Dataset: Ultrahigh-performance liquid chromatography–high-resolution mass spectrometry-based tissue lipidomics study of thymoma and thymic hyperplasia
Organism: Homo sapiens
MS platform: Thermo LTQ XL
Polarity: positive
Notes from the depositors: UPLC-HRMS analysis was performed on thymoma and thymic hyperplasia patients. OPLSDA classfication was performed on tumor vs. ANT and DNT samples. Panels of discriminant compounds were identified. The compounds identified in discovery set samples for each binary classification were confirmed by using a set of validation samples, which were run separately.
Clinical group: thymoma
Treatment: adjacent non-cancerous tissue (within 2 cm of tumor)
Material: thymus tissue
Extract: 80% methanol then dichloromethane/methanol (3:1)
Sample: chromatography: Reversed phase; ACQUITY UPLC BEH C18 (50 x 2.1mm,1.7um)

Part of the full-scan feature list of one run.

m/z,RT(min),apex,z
198.653,3.03,1.4e3,-
182.985,3.05,5.6e3,-
196.754,3.05,4.3e3,-
209.096,3.05,2.1e3,-
157.169,3.05,1.4e3,-
200.164,3.05,1.4e3,-
178.158,3.05,1.3e3,-
237.086,3.05,1.2e3,-
145.172,3.05,1.1e3,-
198.648,3.07,2.5e3,-
101.107,3.07,1.7e3,-
113.045,3.07,1.4e3,-
142.122,3.07,1.3e3,-
184.133,3.07,1.2e3,-
502.371,3.09,2.0e3,-
216.123,3.09,1.6e3,-
409.016,3.09,1.1e3,-
145.097,3.09,1.0e3,-
434.911,3.11,1.2e3,-
682.360,3.13,2.9e3,-
429.338,3.13,1.9e3,-
618.244,3.13,1.4e3,-
174.149,3.13,1.2e3,-
794.562,3.15,2.1e3,-
159.112,3.15,1.9e3,-
380.335,3.15,1.7e3,-
152.081,3.15,1.3e3,-
398.325,3.15,1.3e3,-
143.117,3.15,1.2e3,-
200.128,3.15,1.1e3,-
258.206,3.15,1.1e3,-
171.991,3.17,1.9e3,-
267.065,3.17,1.2e3,-
590.423,3.19,2.0e3,-
132.065,3.19,1.7e3,-
162.076,3.19,1.6e3,-
183.112,3.19,1.6e3,-
359.326,3.19,1.5e3,-
332.330,3.19,1.4e3,-
202.086,3.19,1.3e3,-
474.305,3.19,1.3e3,-
471.421,3.19,1.1e3,-
225.148,3.19,1.1e3,-
592.369,3.19,1.1e3,-
173.128,3.21,1.8e3,-
118.087,3.23,1.7e3,-
237.095,3.23,1.4e3,-
185.172,3.23,1.2e3,-
444.402,3.23,1.2e3,-
185.164,3.25,1.4e3,-
686.198,3.25,1.1e3,-
177.036,3.26,1.6e3,-
154.072,3.26,1.5e3,-
618.227,3.26,1.5e3,-
458.345,3.26,1.5e3,-
476.305,3.26,1.3e3,-
408.366,3.26,1.2e3,-
296.258,3.26,1.2e3,-
315.424,3.26,1.1e3,-
196.752,3.28,4.7e3,-
157.133,3.28,2.9e3,-
965.977,3.28,1.5e3,-
101.107,3.28,1.3e3,-
429.325,3.30,1.8e3,-
375.365,3.30,1.5e3,-
205.074,3.30,1.5e3,-
196.831,3.30,1.1e3,-
145.096,3.30,1.1e3,-
177.031,3.32,1.7e3,-
294.206,3.32,1.3e3,-
272.258,3.32,1.1e3,-
169.075,3.32,1.1e3,-
281.117,3.34,1.1e3,-
196.117,3.36,1.9e3,-
310.987,3.36,1.7e3,-
196.750,3.38,5.0e3,-
198.646,3.38,2.5e3,-
214.252,3.38,1.8e3,-
384.337,3.38,1.7e3,-
120.055,3.38,1.5e3,-
592.371,3.38,1.3e3,-
246.169,3.38,1.1e3,-
102.129,3.40,5.2e3,-
794.565,3.40,2.1e3,-
230.174,3.40,1.4e3,-
237.096,3.40,1.4e3,-
686.198,3.40,1.3e3,-
324.992,3.40,1.2e3,-
309.033,3.40,1.1e3,-
140.070,3.40,1.1e3,-
209.153,3.40,1.1e3,-
141.138,3.42,4.5e3,-
198.635,3.42,1.8e3,-
177.030,3.42,1.7e3,-
188.164,3.42,1.5e3,-
251.959,3.42,1.1e3,-
223.075,3.42,1.1e3,-
177.008,3.44,1.6e3,-
159.149,3.44,1.4e3,-
147.055,3.44,1.2e3,-
198.639,3.46,3.2e3,-
429.332,3.46,2.1e3,-
618.236,3.46,1.6e3,-
241.500,3.46,1.4e3,-
302.232,3.46,1.3e3,-
101.107,3.46,1.2e3,-
418.387,3.46,1.2e3,-
132.137,3.48,1.7e3,-
167.117,3.50,1.8e3,-
196.746,3.52,5.0e3,-
356.351,3.52,4.1e3,-
198.636,3.52,2.6e3,-
127.049,3.52,1.4e3,-
166.122,3.52,1.4e3,-
154.086,3.52,1.2e3,-
191.049,3.52,1.1e3,-
314.340,3.52,1.1e3,-
202.107,3.52,1.1e3,-
143.117,3.54,2.0e3,-
142.049,3.54,1.9e3,-
618.227,3.54,1.4e3,-
429.325,3.56,2.0e3,-
835.236,3.56,1.9e3,-
242.175,3.56,1.6e3,-
200.128,3.56,1.4e3,-
227.139,3.56,1.2e3,-
380.335,3.56,1.1e3,-
368.424,3.56,1.1e3,-
393.290,3.56,1.1e3,-
794.545,3.58,2.6e3,-
256.180,3.58,2.0e3,-
167.081,3.58,1.8e3,-
112.094,3.58,1.5e3,-
270.206,3.58,1.2e3,-
142.122,3.59,1.3e3,-
350.325,3.59,1.1e3,-
217.190,3.61,1.7e3,-
274.237,3.61,1.6e3,-
532.351,3.61,1.5e3,-
494.967,3.61,1.2e3,-
398.324,3.61,1.1e3,-
197.091,3.61,1.1e3,-
126.091,3.61,1.1e3,-
196.125,3.63,1.2e3,-
239.987,3.63,1.2e3,-
352.231,3.63,1.1e3,-
214.143,3.65,1.2e3,-
446.418,3.65,1.1e3,-
182.117,3.67,1.6e3,-
103.086,3.67,1.1e3,-
504.970,3.69,1.1e3,-
101.107,3.69,1.1e3,-
218.139,3.71,2.6e3,-
241.490,3.73,1.1e3,-
450.942,3.75,1.4e3,-
384.336,3.75,1.2e3,-
216.159,3.75,1.2e3,-
102.125,3.77,3.8e3,-
191.049,3.77,1.4e3,-
833.246,3.77,1.3e3,-
174.163,3.77,1.1e3,-
270.206,3.77,1.1e3,-
240.144,3.79,1.9e3,-
983.276,3.79,1.3e3,-
288.216,3.79,1.2e3,-
288.253,3.79,1.2e3,-
834.234,3.81,1.8e3,-
177.037,3.81,1.5e3,-
294.206,3.81,1.3e3,-
184.096,3.81,1.1e3,-
196.753,3.83,4.3e3,-
429.314,3.83,2.1e3,-
198.642,3.85,3.0e3,-
238.050,3.85,1.8e3,-
257.174,3.85,1.6e3,-
179.063,3.85,1.4e3,-
209.153,3.85,1.3e3,-
260.185,3.85,1.2e3,-
105.073,3.85,1.1e3,-
224.956,3.85,1.1e3,-
155.081,3.87,1.6e3,-
427.387,3.87,1.3e3,-
302.232,3.87,1.2e3,-
618.210,3.89,1.6e3,-
198.123,3.89,1.6e3,-
202.143,3.89,1.5e3,-
178.122,3.89,1.3e3,-
494.968,3.89,1.3e3,-
606.590,3.89,1.2e3,-
275.117,3.89,1.1e3,-
131.081,3.89,1.1e3,-
196.750,3.91,5.2e3,-
325.064,3.91,1.9e3,-
909.255,3.91,1.3e3,-
286.201,3.91,1.2e3,-
211.144,3.91,1.2e3,-
195.112,3.91,1.1e3,-
312.362,3.92,2.0e3,-
398.231,3.92,1.6e3,-
185.164,3.92,1.2e3,-
200.128,3.92,1.1e3,-
273.493,3.94,3.5e3,-
209.023,3.94,1.5e3,-
154.072,3.94,1.2e3,-
332.330,3.94,1.1e3,-
634.450,3.96,1.8e3,-
686.197,3.96,1.5e3,-
202.107,3.96,1.5e3,-
185.091,3.96,1.4e3,-
202.086,3.96,1.3e3,-
198.633,3.98,3.4e3,-
171.112,3.98,1.8e3,-
118.088,3.98,1.5e3,-
350.325,3.98,1.4e3,-
166.122,3.98,1.2e3,-
330.263,3.98,1.1e3,-
196.747,4.00,4.8e3,-
117.101,4.00,3.2e3,-
225.148,4.00,2.0e3,-
393.289,4.00,1.6e3,-
353.351,4.00,1.5e3,-
834.243,4.00,1.5e3,-
592.369,4.00,1.2e3,-
502.313,4.02,4.4e3,1
172.096,4.02,3.0e3,-
654.329,4.02,2.6e3,-
156.138,4.02,2.1e3,-
116.126,4.02,1.8e3,-
760.217,4.02,1.8e3,-
185.172,4.02,1.2e3,-
126.091,4.02,1.2e3,-
158.096,4.02,1.2e3,-
287.073,4.02,1.1e3,-
105.110,4.02,1.1e3,-
144.065,4.04,4.8e3,-
391.272,4.04,1.7e3,-
103.086,4.04,1.7e3,-
458.437,4.04,1.3e3,-
444.403,4.04,1.3e3,-
352.232,4.04,1.2e3,-
129.102,4.06,3.9e3,-
320.315,4.06,1.8e3,-
142.049,4.06,1.5e3,-
141.065,4.06,1.3e3,-
630.591,4.06,1.2e3,-
314.341,4.06,1.1e3,-
254.159,4.08,1.2e3,-
144.138,4.10,2.9e3,-
332.330,4.10,1.4e3,-
471.421,4.10,1.2e3,-
104.125,4.10,1.2e3,-
267.065,4.10,1.2e3,-
154.072,4.10,1.1e3,-
514.953,4.10,1.1e3,-
208.133,4.12,2.2e3,-
375.365,4.12,1.8e3,-
450.942,4.12,1.1e3,-
250.971,4.12,1.1e3,-
200.127,4.14,1.4e3,-
145.096,4.14,1.4e3,-
417.375,4.14,1.4e3,-
171.991,4.14,1.2e3,-
167.117,4.14,1.2e3,-
198.123,4.14,1.1e3,-
556.439,4.14,1.1e3,-
155.117,4.14,1.1e3,-
231.971,4.14,1.1e3,-
225.148,4.14,1.1e3,-
212.139,4.15,2.9e3,-
230.175,4.15,1.7e3,-
156.101,4.15,1.7e3,-
198.628,4.15,1.5e3,-
414.319,4.15,1.5e3,-
183.112,4.15,1.4e3,-
272.258,4.15,1.3e3,-
424.361,4.17,1.7e3,-
305.302,4.17,1.3e3,-
260.185,4.17,1.3e3,-
427.387,4.17,1.2e3,-
157.169,4.17,1.1e3,-
196.752,4.19,5.0e3,-
402.392,4.19,4.5e3,-
429.298,4.19,2.1e3,-
126.091,4.19,1.5e3,-
127.049,4.19,1.5e3,-
683.365,4.19,1.3e3,-
198.630,4.21,1.7e3,-
169.075,4.21,1.3e3,-
126.110,4.21,1.2e3,-
186.980,4.21,1.1e3,-
338.325,4.21,1.1e3,-
200.164,4.21,1.0e3,-
452.455,4.23,1.3e3,-
196.749,4.25,4.6e3,-
408.366,4.25,1.9e3,-
152.081,4.25,1.1e3,-
280.096,4.27,1.8e3,-
112.094,4.27,1.1e3,-
380.335,4.29,2.0e3,-
136.075,4.29,1.7e3,-
204.122,4.29,1.5e3,-
140.070,4.29,1.2e3,-
241.477,4.29,1.2e3,-
315.394,4.29,1.1e3,-
457.434,4.31,3.4e3,-
158.081,4.31,3.3e3,-
126.065,4.31,1.9e3,-
618.174,4.31,1.8e3,-
965.886,4.31,1.7e3,-
143.117,4.31,1.6e3,-
1142.282,4.31,1.1e3,-
532.352,4.31,1.1e3,-
686.200,4.33,1.5e3,-
468.387,4.33,1.4e3,-
177.008,4.33,1.2e3,-
398.325,4.33,1.2e3,-
292.284,4.33,1.1e3,-
196.746,4.35,4.5e3,-
687.557,4.35,1.5e3,-
184.133,4.35,1.5e3,-
101.070,4.35,1.3e3,-
237.096,4.36,1.3e3,-
256.263,4.36,1.2e3,-
319.303,4.36,1.0e3,-
658.522,4.38,1.4e3,-
281.117,4.38,1.3e3,-
131.162,4.38,1.3e3,-
288.253,4.38,1.2e3,-
835.236,4.38,1.1e3,-
174.127,4.40,2.8e3,-
181.101,4.40,1.9e3,-
398.986,4.40,1.8e3,-
223.075,4.40,1.5e3,-
389.395,4.40,1.5e3,-
146.117,4.42,3.6e3,-
179.063,4.42,1.9e3,-
167.081,4.42,1.4e3,-
424.361,4.42,1.3e3,-
371.070,4.42,1.1e3,-
495.567,4.44,2.0e3,-
794.546,4.44,1.9e3,-
239.095,4.44,1.2e3,-
298.346,4.44,1.2e3,-
134.002,4.44,1.1e3,-
416.371,4.46,5.5e3,-
431.410,4.46,1.8e3,-
162.076,4.46,1.6e3,-
101.070,4.46,1.4e3,-
259.965,4.46,1.3e3,-
127.049,4.46,1.2e3,-
251.959,4.46,1.1e3,-
198.641,4.48,2.4e3,-
678.475,4.48,1.3e3,-
157.097,4.48,1.2e3,-
429.286,4.50,2.3e3,-
618.164,4.50,1.7e3,-
137.107,4.50,1.5e3,-
158.963,4.50,1.3e3,-
520.434,4.50,1.1e3,-
141.102,4.52,1.6e3,-
155.081,4.52,1.6e3,-
306.190,4.52,1.2e3,-
241.473,4.52,1.2e3,-
210.133,4.52,1.1e3,-
212.139,4.54,2.4e3,-
490.917,4.54,1.4e3,-
592.370,4.54,1.4e3,-
171.112,4.54,1.3e3,-
246.170,4.54,1.3e3,-
104.114,4.54,1.1e3,-
196.748,4.56,5.0e3,-
198.635,4.56,3.3e3,-
232.190,4.56,2.5e3,-
834.236,4.56,2.0e3,-
320.315,4.56,1.7e3,-
615.598,4.56,1.7e3,-
606.590,4.56,1.5e3,-
215.164,4.56,1.5e3,-
296.258,4.56,1.5e3,-
202.143,4.56,1.4e3,-
302.232,4.56,1.3e3,-
142.122,4.56,1.1e3,-
158.081,4.57,2.8e3,-
177.102,4.57,1.8e3,-
494.967,4.57,1.7e3,-
205.074,4.57,1.3e3,-
185.164,4.57,1.2e3,-
178.158,4.59,1.6e3,-
190.107,4.59,1.5e3,-
504.970,4.59,1.4e3,-
458.345,4.59,1.3e3,-
169.133,4.59,1.3e3,-
158.096,4.59,1.1e3,-
686.553,4.61,3.6e3,-
237.096,4.61,1.6e3,-
183.112,4.61,1.4e3,-
388.340,4.63,3.8e3,-
198.148,4.63,1.5e3,-
198.123,4.63,1.5e3,-
353.351,4.63,1.3e3,-
